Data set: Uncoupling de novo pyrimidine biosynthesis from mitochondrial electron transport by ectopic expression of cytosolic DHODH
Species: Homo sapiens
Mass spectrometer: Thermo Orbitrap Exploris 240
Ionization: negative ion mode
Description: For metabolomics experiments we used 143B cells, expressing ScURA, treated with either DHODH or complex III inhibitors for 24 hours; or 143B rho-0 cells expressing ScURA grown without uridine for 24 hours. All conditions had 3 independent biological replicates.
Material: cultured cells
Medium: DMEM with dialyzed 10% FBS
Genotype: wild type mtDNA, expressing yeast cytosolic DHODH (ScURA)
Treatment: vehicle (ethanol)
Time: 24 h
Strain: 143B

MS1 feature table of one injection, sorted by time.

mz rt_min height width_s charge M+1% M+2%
601.009 10.59 1.1e6 11 - - -
196.895 10.61 8.4e5 10 - - -
226.863 10.61 5.1e5 55 - - -
641.943 10.61 3.4e5 12 - - -
113.024 10.61 2.2e5 13 - - -
64.337 10.62 8.7e5 8 - - -
698.986 10.62 4.2e5 9 - - -
559.930 10.62 2.5e5 9 - - -
274.872 10.62 2.3e5 5 - - -
619.960 10.62 2.1e5 11 - - -
544.955 10.62 1.8e5 5 - - -
543.965 10.64 8.5e5 11 - - -
78.959 10.64 6.9e5 10 - - -
296.820 10.64 2.9e5 7 - - -
402.994 10.64 1.9e5 10 - - -
697.947 10.65 3.3e5 8 - - -
577.903 10.65 2.8e5 11 - - -
602.012 10.65 1.9e5 8 - - -
578.901 10.69 2.6e5 14 - - -
274.882 10.69 2.4e5 11 - - -
565.935 10.69 1.8e5 6 - - -
663.924 10.69 1.7e5 9 - - -
185.118 10.70 2.6e5 62 - - -
88.004 10.70 2.3e5 71 - - -
271.473 10.70 2.1e5 10 - - -
166.994 10.70 1.7e5 9 - - -
543.952 10.72 6.6e5 15 - - -
157.123 10.72 2.4e5 42 - - -
442.017 10.72 2.3e5 8 - - -
565.947 10.72 1.9e5 8 - - -
60.990 10.75 5.3e5 15 - - -
213.186 10.75 1.6e5 6 - - -
199.134 10.75 1.5e5 9 - - -
61.005 10.76 1.8e5 29 - - -
115.004 10.76 1.8e5 16 - - -
205.160 10.76 1.3e5 7 - - -
306.077 10.78 2.4e5 5 - - -
285.271 10.78 2.2e5 7 - - -
185.082 10.78 1.8e5 15 - - -
199.000 10.78 1.5e5 12 - - -
